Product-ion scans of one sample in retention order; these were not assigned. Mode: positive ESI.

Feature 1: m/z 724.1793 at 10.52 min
    {87.045, 46}
    {99.083, 40}
    {117.092, 90}
    {175.131, 36}
    {342.220, 35}
    {380.245, 46}
    {389.259, 40}
    {409.273, 100}
    {409.769, 33}
    {438.286, 69}
    {447.295, 46}
    {467.297, 33}
    {496.835, 53}
    {506.336, 45}
    {525.347, 33}
    {525.857, 53}
    {526.359, 39}
    {554.373, 32}
    {563.376, 39}
    {612.910, 50}
    {721.488, 35}

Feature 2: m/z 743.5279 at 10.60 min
    {81.031, 45}
    {87.046, 72}
    {99.084, 47}
    {108.085, 34}
    {117.092, 94}
    {157.102, 44}
    {175.131, 90}
    {186.125, 43}
    {200.127, 37}
    {226.948, 42}
    {331.206, 42}
    {351.221, 48}
    {371.237, 48}
    {380.247, 56}
    {380.744, 34}
    {389.255, 74}
    {409.269, 100}
    {409.767, 42}
    {438.289, 63}
    {438.790, 61}
    {447.292, 90}
    {467.308, 76}
    {467.812, 73}
    {496.329, 71}
    {496.835, 52}
    {505.328, 35}
    {525.349, 38}
    {525.836, 46}
    {554.370, 82}
    {554.871, 38}
    {563.375, 41}
    {621.424, 44}
    {679.453, 89}
    {680.461, 52}
    {737.495, 34}
    {738.521, 43}

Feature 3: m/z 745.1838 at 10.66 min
    {117.091, 4}
    {157.107, 3}
    {157.119, 4}
    {186.125, 5}
    {200.120, 4}
    {203.124, 3}
    {216.929, 3}
    {233.172, 3}
    {244.168, 4}
    {331.209, 3}
    {351.223, 6}
    {380.248, 5}
    {389.252, 10}
    {409.270, 11}
    {438.292, 5}
    {447.290, 6}
    {467.311, 10}
    {467.811, 8}
    {496.327, 6}
    {496.832, 4}
    {505.335, 7}
    {506.339, 6}
    {525.348, 5}
    {554.371, 7}
    {554.867, 4}
    {563.371, 6}
    {564.378, 3}
    {583.392, 4}
    {612.414, 5}
    {612.922, 4}
    {621.416, 6}
    {679.459, 3}
    {680.464, 3}
    {737.504, 7}
    {743.482, 3}
    {745.179, 100}

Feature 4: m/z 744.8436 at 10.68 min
    {87.045, 4}
    {99.077, 4}
    {117.090, 6}
    {157.103, 3}
    {157.124, 3}
    {175.131, 8}
    {186.123, 8}
    {215.144, 3}
    {216.924, 4}
    {351.227, 6}
    {380.249, 5}
    {380.753, 5}
    {389.251, 11}
    {390.256, 3}
    {409.271, 6}
    {409.768, 7}
    {438.292, 9}
    {438.789, 8}
    {447.292, 9}
    {467.309, 15}
    {467.810, 6}
    {496.330, 7}
    {496.831, 4}
    {505.337, 9}
    {506.334, 4}
    {525.350, 5}
    {525.848, 4}
    {554.371, 5}
    {554.882, 5}
    {563.378, 8}
    {621.427, 5}
    {679.461, 11}
    {680.455, 3}
    {699.991, 3}
    {737.502, 11}
    {744.847, 100}

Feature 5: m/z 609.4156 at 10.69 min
    {117.093, 7}
    {158.962, 9}
    {240.919, 6}
    {447.286, 9}
    {563.371, 7}
    {606.410, 6}
    {609.413, 100}

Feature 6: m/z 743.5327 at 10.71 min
    {87.045, 35}
    {99.081, 35}
    {117.091, 70}
    {157.122, 44}
    {175.134, 59}
    {186.125, 44}
    {226.952, 34}
    {233.179, 36}
    {313.197, 36}
    {351.217, 34}
    {380.245, 100}
    {389.251, 53}
    {400.263, 40}
    {409.268, 58}
    {409.768, 30}
    {438.292, 52}
    {438.790, 83}
    {447.291, 48}
    {467.312, 84}
    {467.805, 53}
    {496.329, 64}
    {496.833, 50}
    {497.333, 26}
    {505.337, 74}
    {525.355, 49}
    {525.855, 40}
    {526.361, 28}
    {554.368, 48}
    {563.374, 66}
    {583.390, 38}
    {583.897, 39}
    {612.416, 32}
    {621.423, 77}
    {641.441, 28}
    {679.461, 61}
    {737.514, 47}

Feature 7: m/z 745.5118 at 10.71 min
    {87.044, 5}
    {99.081, 4}
    {117.093, 6}
    {175.132, 6}
    {186.126, 7}
    {313.198, 4}
    {331.203, 5}
    {351.226, 10}
    {380.241, 5}
    {380.746, 4}
    {389.252, 9}
    {409.272, 9}
    {409.769, 7}
    {438.289, 11}
    {438.793, 7}
    {447.297, 8}
    {467.312, 22}
    {467.809, 11}
    {496.336, 11}
    {496.829, 4}
    {505.334, 9}
    {506.337, 4}
    {525.351, 11}
    {525.862, 8}
    {554.376, 9}
    {554.882, 7}
    {563.381, 8}
    {564.392, 4}
    {612.417, 4}
    {612.924, 4}
    {621.417, 6}
    {622.414, 5}
    {641.427, 4}
    {679.457, 6}
    {737.509, 9}
    {745.518, 100}

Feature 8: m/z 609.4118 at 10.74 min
    {87.046, 5}
    {90.979, 7}
    {117.093, 6}
    {389.243, 6}
    {447.305, 7}
    {609.416, 100}

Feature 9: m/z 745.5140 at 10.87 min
    {99.081, 5}
    {117.092, 7}
    {175.132, 5}
    {186.125, 6}
    {216.921, 4}
    {226.951, 5}
    {244.164, 4}
    {322.209, 4}
    {342.224, 5}
    {350.217, 4}
    {351.227, 6}
    {371.243, 4}
    {380.246, 8}
    {389.247, 8}
    {409.262, 13}
    {409.773, 5}
    {438.292, 17}
    {438.796, 11}
    {447.290, 12}
    {467.308, 18}
    {467.811, 8}
    {496.328, 12}
    {496.832, 7}
    {497.336, 4}
    {505.338, 9}
    {506.336, 5}
    {525.348, 9}
    {525.857, 7}
    {563.373, 5}
    {583.400, 6}
    {621.419, 9}
    {679.466, 10}
    {680.468, 6}
    {737.505, 11}
    {738.495, 4}
    {745.516, 100}

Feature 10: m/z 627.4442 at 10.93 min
    {117.092, 24}
    {157.102, 27}
    {158.965, 61}
    {186.122, 17}
    {216.922, 84}
    {226.950, 100}
    {389.252, 35}
    {409.273, 17}
    {438.275, 19}
    {447.286, 32}
    {448.298, 23}
    {467.310, 18}
    {563.370, 20}
    {624.038, 43}

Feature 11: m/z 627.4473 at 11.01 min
    {90.978, 29}
    {129.985, 19}
    {158.964, 60}
    {216.922, 46}
    {218.914, 19}
    {226.952, 100}
    {371.239, 26}
    {389.253, 45}
    {447.293, 58}
    {467.305, 26}
    {505.337, 39}
    {525.352, 18}
    {563.376, 44}
    {621.417, 23}
    {624.033, 39}
    {625.402, 25}

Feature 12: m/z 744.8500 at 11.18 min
    {99.079, 5}
    {115.078, 5}
    {216.922, 11}
    {380.246, 6}
    {389.251, 11}
    {409.271, 14}
    {409.770, 6}
    {438.288, 7}
    {438.804, 5}
    {447.294, 6}
    {496.336, 5}
    {496.844, 6}
    {505.340, 10}
    {554.374, 7}
    {563.377, 6}
    {583.390, 5}
    {612.910, 5}
    {621.426, 6}
    {641.436, 5}
    {679.465, 8}
    {744.846, 100}

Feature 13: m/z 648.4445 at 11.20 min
    {64.979, 2}
    {87.047, 3}
    {90.977, 3}
    {117.093, 3}
    {157.102, 2}
    {157.124, 3}
    {158.964, 6}
    {175.132, 3}
    {186.126, 4}
    {216.923, 3}
    {226.950, 8}
    {306.895, 5}
    {313.197, 3}
    {371.236, 2}
    {380.247, 3}
    {380.754, 2}
    {389.254, 4}
    {409.273, 4}
    {438.289, 3}
    {447.291, 4}
    {467.307, 5}
    {496.334, 3}
    {496.831, 3}
    {505.333, 3}
    {525.345, 2}
    {564.380, 2}
    {621.417, 3}
    {646.433, 3}
    {646.933, 6}
    {648.446, 100}

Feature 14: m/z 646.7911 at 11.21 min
    {117.094, 59}
    {158.963, 54}
    {175.134, 44}
    {216.920, 83}
    {226.950, 76}
    {331.208, 51}
    {389.251, 78}
    {409.260, 56}
    {438.304, 42}
    {447.292, 100}
    {467.316, 59}
    {496.329, 51}
    {505.341, 86}
    {525.349, 45}
    {564.372, 46}
    {621.412, 90}

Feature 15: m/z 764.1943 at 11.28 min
    {87.045, 10}
    {90.979, 8}
    {117.090, 8}
    {157.122, 6}
    {158.964, 9}
    {186.123, 4}
    {216.922, 11}
    {226.949, 26}
    {233.170, 5}
    {294.938, 5}
    {313.195, 5}
    {331.211, 5}
    {342.216, 4}
    {351.225, 6}
    {380.247, 5}
    {389.250, 5}
    {409.266, 6}
    {429.285, 4}
    {438.287, 5}
    {438.795, 7}
    {447.286, 6}
    {467.309, 6}
    {496.332, 7}
    {497.329, 4}
    {505.335, 5}
    {525.346, 7}
    {525.852, 4}
    {554.369, 7}
    {563.379, 6}
    {641.436, 4}
    {679.464, 9}
    {737.515, 5}
    {744.853, 4}
    {745.520, 4}
    {762.513, 4}
    {764.193, 100}

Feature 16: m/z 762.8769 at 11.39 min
    {87.045, 17}
    {90.979, 17}
    {117.091, 36}
    {158.963, 19}
    {175.133, 19}
    {186.128, 17}
    {216.923, 42}
    {226.950, 100}
    {244.161, 17}
    {313.198, 20}
    {342.216, 17}
    {351.222, 16}
    {380.258, 17}
    {389.242, 17}
    {409.269, 36}
    {409.766, 17}
    {438.286, 22}
    {439.295, 16}
    {447.291, 29}
    {467.308, 38}
    {467.812, 17}
    {495.317, 16}
    {496.332, 29}
    {496.837, 31}
    {505.338, 31}
    {525.352, 22}
    {554.377, 27}
    {563.383, 24}
    {583.397, 17}
    {612.911, 15}
    {621.428, 16}
    {679.465, 27}
    {680.477, 18}
    {737.506, 51}
    {738.513, 19}
    {760.852, 15}

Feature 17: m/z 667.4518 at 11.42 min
    {87.044, 7}
    {90.977, 10}
    {158.964, 26}
    {186.122, 6}
    {226.953, 51}
    {380.246, 8}
    {438.303, 5}
    {467.296, 5}
    {467.809, 6}
    {505.331, 7}
    {664.442, 6}
    {667.455, 100}

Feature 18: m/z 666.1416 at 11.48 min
    {87.046, 18}
    {90.977, 26}
    {117.094, 10}
    {158.963, 48}
    {226.951, 100}
    {229.132, 10}
    {380.246, 11}
    {389.250, 12}
    {438.287, 13}
    {447.292, 14}
    {467.308, 17}
    {467.811, 11}
    {487.324, 10}
    {496.334, 15}
    {496.833, 10}
    {505.329, 18}
    {554.379, 10}
    {563.379, 16}
    {621.419, 22}
    {663.433, 14}
    {664.434, 16}

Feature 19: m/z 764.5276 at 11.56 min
    {101.071, 5}
    {117.090, 5}
    {157.107, 2}
    {158.965, 3}
    {175.133, 4}
    {186.126, 2}
    {216.922, 2}
    {218.918, 2}
    {226.952, 5}
    {233.178, 2}
    {247.832, 2}
    {371.744, 2}
    {380.248, 3}
    {389.248, 5}
    {409.269, 6}
    {409.767, 4}
    {438.291, 8}
    {438.789, 3}
    {447.291, 7}
    {467.312, 9}
    {467.813, 4}
    {496.333, 7}
    {496.837, 3}
    {505.335, 4}
    {525.357, 6}
    {525.855, 3}
    {554.370, 4}
    {554.879, 3}
    {563.379, 3}
    {583.394, 2}
    {621.423, 5}
    {679.460, 5}
    {680.460, 2}
    {737.499, 5}
    {762.997, 2}
    {764.531, 100}

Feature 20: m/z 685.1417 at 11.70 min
    {87.045, 100}
    {117.094, 40}
    {158.965, 43}
    {200.121, 41}
    {215.145, 44}
    {216.923, 48}
    {226.952, 84}
    {447.294, 42}
    {683.452, 43}

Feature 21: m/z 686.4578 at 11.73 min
    {87.044, 13}
    {200.120, 4}
    {203.123, 6}
    {216.921, 5}
    {226.954, 6}
    {409.276, 5}
    {467.311, 5}
    {475.291, 6}
    {505.334, 5}
    {667.776, 5}
    {668.123, 5}
    {671.136, 6}
    {671.792, 5}
    {683.434, 7}
    {686.455, 100}

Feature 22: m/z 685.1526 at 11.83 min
    {99.080, 41}
    {115.076, 42}
    {117.090, 96}
    {226.952, 83}
    {233.178, 56}
    {313.200, 44}
    {380.240, 63}
    {389.252, 73}
    {409.268, 76}
    {409.774, 55}
    {438.285, 61}
    {438.788, 46}
    {447.293, 100}
    {448.299, 42}
    {467.314, 56}
    {496.331, 82}
    {505.336, 72}
    {525.355, 44}
    {554.375, 77}
    {563.386, 69}
    {621.422, 40}
    {670.785, 60}
    {671.116, 45}
    {679.461, 79}
    {683.448, 53}

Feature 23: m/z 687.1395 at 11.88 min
    {87.045, 2}
    {117.091, 3}
    {157.122, 3}
    {158.963, 3}
    {226.950, 4}
    {313.196, 2}
    {331.213, 3}
    {380.248, 4}
    {380.750, 3}
    {389.250, 4}
    {409.269, 4}
    {409.767, 2}
    {438.290, 4}
    {438.789, 2}
    {447.289, 5}
    {448.298, 2}
    {467.307, 4}
    {467.806, 3}
    {496.325, 4}
    {505.338, 2}
    {525.356, 3}
    {525.852, 2}
    {526.360, 2}
    {563.372, 2}
    {583.389, 2}
    {621.422, 4}
    {622.414, 2}
    {670.954, 2}
    {679.468, 4}
    {680.458, 2}
    {685.431, 3}
    {687.141, 100}

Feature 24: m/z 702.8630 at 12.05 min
    {87.044, 18}
    {90.976, 17}
    {158.965, 42}
    {184.889, 6}
    {203.128, 8}
    {226.950, 100}
    {294.942, 8}
    {362.927, 16}
    {690.473, 10}

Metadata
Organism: Mus musculus
Mass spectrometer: maXis
Preparation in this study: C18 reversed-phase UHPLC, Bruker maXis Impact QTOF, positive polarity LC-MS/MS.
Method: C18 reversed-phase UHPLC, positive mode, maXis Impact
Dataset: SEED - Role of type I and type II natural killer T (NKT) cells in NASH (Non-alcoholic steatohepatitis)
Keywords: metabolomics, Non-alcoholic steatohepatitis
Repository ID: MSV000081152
